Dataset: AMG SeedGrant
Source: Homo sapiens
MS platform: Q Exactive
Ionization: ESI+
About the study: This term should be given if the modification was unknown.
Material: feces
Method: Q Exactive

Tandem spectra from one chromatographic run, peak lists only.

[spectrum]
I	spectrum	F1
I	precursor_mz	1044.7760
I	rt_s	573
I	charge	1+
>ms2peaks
227.200[100];
255.231[99];
1044.775[51];
89.060[2];
299.258[2];
271.226[2];
133.086[2]

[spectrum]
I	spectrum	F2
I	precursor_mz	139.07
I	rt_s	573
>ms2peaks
98.048[100];
139.074[12];
122.071[11];
97.076[5];
112.051[4];
98.072[4];
99.043[4];
81.045[3];
122.096[3];
98.097[2];
97.064[2]

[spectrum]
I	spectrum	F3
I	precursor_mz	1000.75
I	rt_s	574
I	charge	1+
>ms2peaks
227.200[100];
255.232[97];
1000.749[54];
89.060[3]

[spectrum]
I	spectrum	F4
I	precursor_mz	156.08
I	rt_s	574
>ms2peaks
98.048[100];
139.074[83];
110.072[36];
114.066[12];
156.077[6];
98.097[5];
97.077[3];
139.123[3];
111.092[3];
115.051[2];
112.087[2]

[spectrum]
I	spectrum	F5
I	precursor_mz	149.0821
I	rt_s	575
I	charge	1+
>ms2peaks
108.068[100];
149.082[56];
122.071[31];
140.082[11];
121.029[8];
85.040[7];
107.061[7];
81.045[4];
109.064[3];
83.061[2]

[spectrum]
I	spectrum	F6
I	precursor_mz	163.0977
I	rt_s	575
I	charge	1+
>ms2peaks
123.079[100];
163.098[75];
82.053[75];
81.045[52];
122.071[52];
140.082[18];
136.087[11];
95.061[5];
98.072[5];
146.071[4];
97.076[2]

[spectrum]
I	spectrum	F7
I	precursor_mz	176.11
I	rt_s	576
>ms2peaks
135.079[100];
82.053[39];
134.071[37];
95.061[15];
94.053[14];
136.074[8];
161.082[7];
108.068[7];
93.045[6];
120.056[6];
94.041[5];
153.089[4];
149.082[4];
109.040[3]

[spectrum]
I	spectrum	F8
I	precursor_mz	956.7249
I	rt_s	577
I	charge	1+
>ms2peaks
255.232[100];
227.200[100];
956.723[53];
89.060[2];
299.257[2]

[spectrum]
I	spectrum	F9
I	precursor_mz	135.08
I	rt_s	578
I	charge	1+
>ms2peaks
135.079[100];
93.045[96];
94.053[85];
84.032[10];
95.061[3];
83.025[3];
82.053[3];
108.069[2]

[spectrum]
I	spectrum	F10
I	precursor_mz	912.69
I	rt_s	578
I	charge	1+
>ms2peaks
255.232[100];
227.200[99];
912.697[53];
89.060[2]

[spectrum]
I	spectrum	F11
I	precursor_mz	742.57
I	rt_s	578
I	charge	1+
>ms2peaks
311.294[100];
742.565[19];
89.060[12];
133.086[12];
725.539[9];
177.111[5];
117.091[2]

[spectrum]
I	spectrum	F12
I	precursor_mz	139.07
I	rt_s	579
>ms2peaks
98.048[100];
122.071[8];
97.076[4];
99.043[3];
98.072[3];
97.064[2];
122.097[2];
81.045[2]

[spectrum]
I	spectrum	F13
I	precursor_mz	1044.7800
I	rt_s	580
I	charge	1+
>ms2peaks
255.231[100];
227.200[97];
1044.775[80];
171.138[23];
311.294[23];
283.263[13];
199.169[12];
133.086[3];
89.060[3]

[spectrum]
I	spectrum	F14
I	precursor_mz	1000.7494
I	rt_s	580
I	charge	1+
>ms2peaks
227.200[100];
255.232[95];
1000.749[61];
283.263[14];
199.169[13];
171.138[8];
311.294[7];
89.060[2];
299.257[2];
133.086[2];
271.228[2]

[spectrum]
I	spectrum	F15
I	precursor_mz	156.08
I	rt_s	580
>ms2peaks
98.048[100];
139.074[96];
110.072[31];
114.066[10];
156.077[4];
139.122[4];
98.097[3];
97.076[3];
111.092[2]

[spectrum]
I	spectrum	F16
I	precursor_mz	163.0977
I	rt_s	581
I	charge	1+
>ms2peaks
123.079[100];
163.098[72];
82.053[71];
122.071[52];
81.045[49];
140.082[18];
136.087[13];
95.061[7];
98.072[6];
146.071[4];
121.076[2]

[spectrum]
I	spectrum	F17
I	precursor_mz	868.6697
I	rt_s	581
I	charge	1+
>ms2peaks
255.231[100];
227.200[100];
868.670[61]

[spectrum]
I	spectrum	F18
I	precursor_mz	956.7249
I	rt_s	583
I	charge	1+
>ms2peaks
227.200[100];
255.231[96];
956.723[68];
283.263[13];
199.169[13];
171.138[12];
311.294[11];
393.372[3];
89.060[3];
133.086[2]

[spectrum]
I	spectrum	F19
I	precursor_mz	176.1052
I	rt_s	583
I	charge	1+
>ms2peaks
176.106[100];
135.079[82];
82.053[37];
134.071[32];
95.061[15];
94.053[9];
161.082[7];
108.068[6];
136.074[5];
93.045[5];
149.082[5];
94.040[4];
120.056[4];
153.090[3]

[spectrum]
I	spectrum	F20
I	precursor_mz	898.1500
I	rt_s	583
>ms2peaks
117.055[100];
117.091[29];
175.098[14];
175.132[13];
233.175[10];
115.076[4];
233.138[4];
309.189[3];
89.060[3];
421.428[3];
116.070[2];
175.112[2];
101.096[2];
133.086[2];
291.178[2];
349.255[2];
634.179[2];
87.045[2]

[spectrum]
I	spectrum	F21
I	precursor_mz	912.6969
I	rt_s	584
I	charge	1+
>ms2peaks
227.200[100];
255.231[96];
912.697[82];
199.169[14];
283.263[13];
171.138[5];
311.293[4];
393.372[2]

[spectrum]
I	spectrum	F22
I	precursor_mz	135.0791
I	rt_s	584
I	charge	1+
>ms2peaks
135.079[100];
93.045[96];
94.053[87];
84.032[11];
95.061[4];
83.024[3];
108.068[2]

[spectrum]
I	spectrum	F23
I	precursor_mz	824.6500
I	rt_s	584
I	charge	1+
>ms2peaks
227.200[100];
255.232[98];
824.645[52];
87.045[3];
283.263[2]

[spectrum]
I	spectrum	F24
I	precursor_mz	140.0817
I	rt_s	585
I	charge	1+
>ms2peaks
140.082[100];
98.072[99];
99.056[95];
122.071[42];
116.972[15];
123.092[13];
97.076[8];
99.092[6];
123.055[5];
82.066[5];
100.063[5];
81.021[4];
111.092[4];
112.087[3];
81.045[3];
99.032[2]

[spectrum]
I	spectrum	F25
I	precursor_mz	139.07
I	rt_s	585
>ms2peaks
98.048[100];
122.072[12];
139.074[12];
97.076[4];
98.072[4];
99.043[3];
97.064[3];
98.097[2];
112.051[2];
112.087[2];
122.097[2]

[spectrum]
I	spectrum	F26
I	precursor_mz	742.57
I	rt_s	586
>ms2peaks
311.294[100];
742.565[22];
133.086[13];
89.060[12];
725.543[9];
177.112[5];
443.373[3]

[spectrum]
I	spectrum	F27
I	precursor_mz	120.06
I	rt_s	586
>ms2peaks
93.045[100];
79.030[76];
105.070[5];
80.038[4]

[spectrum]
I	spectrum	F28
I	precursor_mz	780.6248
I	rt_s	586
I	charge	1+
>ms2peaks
227.200[100];
255.231[98];
780.619[60];
393.372[11];
349.346[3];
133.086[2]

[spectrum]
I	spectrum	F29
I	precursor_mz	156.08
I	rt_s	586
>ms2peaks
98.048[100];
139.074[93];
110.072[39];
114.066[11];
156.076[5];
98.097[3];
97.077[3];
139.123[3];
138.066[3];
111.092[2];
115.050[2]

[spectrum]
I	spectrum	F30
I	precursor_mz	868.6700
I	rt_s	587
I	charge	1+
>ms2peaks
227.200[100];
255.231[99];
868.671[70];
171.138[15];
283.263[14];
199.169[13];
311.294[13];
393.373[3];
117.091[3];
101.060[2];
133.086[2]

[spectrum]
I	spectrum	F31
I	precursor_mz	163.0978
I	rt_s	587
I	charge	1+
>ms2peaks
123.079[100];
163.098[75];
82.053[73];
81.045[56];
122.072[53];
140.082[16];
136.087[13];
95.061[8];
146.071[5];
98.072[5]

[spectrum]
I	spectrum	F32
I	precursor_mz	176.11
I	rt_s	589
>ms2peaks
176.106[100];
135.079[74];
82.053[39];
134.071[27];
95.061[15];
135.067[12];
94.053[9];
108.068[8];
161.082[8];
136.075[7];
120.056[5];
149.082[5];
93.046[4];
94.041[3];
153.090[3];
83.061[3];
96.069[2]

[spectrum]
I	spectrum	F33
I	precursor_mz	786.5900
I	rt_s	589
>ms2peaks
311.294[100];
786.583[39];
89.060[14];
133.086[12];
769.564[8];
177.112[5];
87.044[3]

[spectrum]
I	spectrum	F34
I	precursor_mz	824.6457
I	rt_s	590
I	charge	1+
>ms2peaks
255.231[100];
227.200[100];
824.645[68];
283.263[15];
311.294[14];
199.169[13];
171.138[11];
393.371[3]

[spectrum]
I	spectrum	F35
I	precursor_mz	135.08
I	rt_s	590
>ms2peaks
135.079[100];
93.045[93];
94.053[84];
84.032[10];
95.061[3];
83.025[3];
82.053[3];
108.068[2]

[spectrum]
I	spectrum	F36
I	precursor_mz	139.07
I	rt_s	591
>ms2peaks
98.048[100];
139.074[13];
122.071[12];
97.076[7];
98.072[4];
99.043[3];
112.087[3];
122.096[3];
97.064[3];
116.972[3];
98.097[3];
111.092[2];
112.051[2]

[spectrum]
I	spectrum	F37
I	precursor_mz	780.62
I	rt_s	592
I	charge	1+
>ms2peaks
227.200[100];
255.231[91];
780.618[60];
283.263[12];
199.169[12];
311.293[11];
171.138[11];
89.060[3];
170.118[3];
393.372[2]

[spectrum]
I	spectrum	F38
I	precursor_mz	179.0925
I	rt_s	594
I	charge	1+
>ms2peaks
137.082[100];
179.093[33];
97.040[14];
95.061[14];
138.102[4];
138.066[4];
162.102[4];
120.056[3];
110.072[3];
161.082[2];
96.056[2];
136.087[2]

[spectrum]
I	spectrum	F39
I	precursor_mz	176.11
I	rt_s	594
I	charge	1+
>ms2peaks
135.079[100];
82.053[53];
134.071[36];
95.061[19];
94.053[13];
161.082[10];
108.068[8];
93.045[7];
120.056[6];
136.074[5];
149.082[5];
153.090[5];
83.061[3];
96.069[3];
94.041[3];
149.094[2]

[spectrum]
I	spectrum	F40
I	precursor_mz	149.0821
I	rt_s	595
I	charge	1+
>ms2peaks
108.068[100];
149.082[63];
122.071[33];
140.082[10];
107.061[9];
121.029[8];
81.045[6];
85.040[5];
109.064[3]

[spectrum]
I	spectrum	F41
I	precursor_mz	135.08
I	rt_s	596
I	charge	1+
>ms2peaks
135.079[100];
93.045[98];
94.053[78];
84.032[11];
95.061[4];
81.045[3];
83.024[3];
108.069[2];
82.053[2]

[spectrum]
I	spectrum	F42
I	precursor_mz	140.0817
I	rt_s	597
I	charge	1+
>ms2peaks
140.082[100];
98.072[92];
99.056[82];
122.071[44];
116.972[18];
123.092[12];
97.076[8];
123.055[7];
99.092[6];
82.066[6];
100.063[5];
81.022[4];
111.092[3];
98.048[2];
96.081[2];
112.087[2];
81.045[2];
84.045[2]

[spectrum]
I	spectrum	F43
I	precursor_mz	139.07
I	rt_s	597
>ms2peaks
98.048[100];
122.071[11];
97.077[4];
99.043[4];
98.072[3];
112.051[3];
111.092[3];
96.081[3]

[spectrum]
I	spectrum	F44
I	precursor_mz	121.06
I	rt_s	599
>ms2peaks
81.045[100];
121.064[85];
80.037[4];
106.041[4]

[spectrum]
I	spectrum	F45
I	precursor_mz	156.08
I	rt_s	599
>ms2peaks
98.048[100];
139.074[89];
110.072[44];
114.066[14];
156.076[6];
139.123[4];
98.097[4];
97.076[4];
111.092[4];
138.066[3];
115.050[3];
123.079[2];
113.108[2]

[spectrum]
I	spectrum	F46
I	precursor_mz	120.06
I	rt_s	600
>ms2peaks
93.045[100];
79.030[85];
105.070[5];
80.038[5]

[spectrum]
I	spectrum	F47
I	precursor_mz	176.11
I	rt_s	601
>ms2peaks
135.079[100];
82.053[50];
134.071[36];
95.061[20];
94.053[12];
161.082[10];
108.068[9];
136.074[6];
93.045[5];
153.089[5];
149.082[5];
120.056[5];
94.040[5]

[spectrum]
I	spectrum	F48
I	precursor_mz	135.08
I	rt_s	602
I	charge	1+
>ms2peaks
93.045[100];
135.079[97];
94.053[84];
84.032[10];
95.061[3];
83.024[3];
82.053[2]

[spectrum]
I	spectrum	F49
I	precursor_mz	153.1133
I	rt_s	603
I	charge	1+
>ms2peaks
112.087[100];
153.113[45];
136.087[28];
111.092[21];
95.061[14];
111.080[11];
110.072[9];
85.076[7];
109.076[4]

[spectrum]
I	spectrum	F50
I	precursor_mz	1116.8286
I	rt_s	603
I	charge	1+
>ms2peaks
227.200[100];
283.263[92];
255.231[64];
1116.832[61];
89.060[5];
133.086[2]

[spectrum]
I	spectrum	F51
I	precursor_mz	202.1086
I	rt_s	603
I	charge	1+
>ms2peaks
161.082[100];
202.108[25];
179.093[13];
120.056[8];
134.071[3];
178.960[3];
175.098[3]

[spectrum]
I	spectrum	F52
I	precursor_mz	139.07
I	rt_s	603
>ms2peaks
98.048[100];
122.071[12];
139.074[11];
98.072[4];
99.043[4];
97.076[4];
112.051[4];
97.064[3];
122.097[3];
81.045[2];
112.087[2]

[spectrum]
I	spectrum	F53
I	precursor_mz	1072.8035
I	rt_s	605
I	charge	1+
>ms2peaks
227.200[100];
283.263[92];
255.231[68];
1072.807[68];
117.091[5];
89.060[3];
271.227[3];
133.086[3]

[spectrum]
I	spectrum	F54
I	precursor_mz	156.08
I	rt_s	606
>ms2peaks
98.048[100];
139.074[92];
110.072[38];
114.066[12];
156.077[5];
98.096[5];
97.076[4];
139.123[4];
141.053[2]

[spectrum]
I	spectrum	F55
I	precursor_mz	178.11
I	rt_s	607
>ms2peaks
178.108[100];
137.082[84];
136.087[56];
110.071[42];
161.082[19];
95.061[15];
111.079[9];
96.056[9];
151.097[8];
138.090[8];
112.087[6];
120.056[6];
88.022[5];
84.056[5];
109.076[3];
154.097[3];
94.052[2];
97.076[2]

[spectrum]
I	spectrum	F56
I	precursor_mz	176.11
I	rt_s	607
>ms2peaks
176.106[100];
135.079[93];
82.053[45];
134.071[34];
95.061[16];
135.067[13];
94.053[12];
108.068[8];
161.082[8];
136.074[7];
120.056[6];
149.082[5];
93.045[5];
94.041[4]

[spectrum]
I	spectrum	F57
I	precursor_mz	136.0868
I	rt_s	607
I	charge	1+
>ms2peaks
136.087[100];
95.061[41];
109.076[26];
96.069[23];
94.048[6];
93.045[6];
119.060[5];
83.061[4];
107.061[4];
94.053[3];
82.066[2];
94.065[2];
108.056[1];
94.043[1]

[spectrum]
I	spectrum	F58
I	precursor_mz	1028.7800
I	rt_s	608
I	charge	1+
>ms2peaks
227.200[100];
283.263[90];
255.231[83];
1028.780[65];
89.060[3];
133.086[3];
327.290[2];
271.226[2];
299.257[2]

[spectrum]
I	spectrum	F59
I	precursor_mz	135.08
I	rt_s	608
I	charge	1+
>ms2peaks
135.079[100];
93.045[98];
94.053[87];
84.032[12];
95.061[4];
108.069[3];
82.053[2];
81.045[2];
83.025[2];
109.040[2]

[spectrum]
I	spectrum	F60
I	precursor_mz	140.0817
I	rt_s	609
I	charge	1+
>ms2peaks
140.082[100];
98.072[88];
99.056[86];
122.071[45];
116.972[18];
123.092[13];
123.055[7];
97.076[5];
99.092[5];
82.066[4];
100.063[4];
81.021[4];
81.045[3];
95.061[2];
111.092[2];
84.045[2]
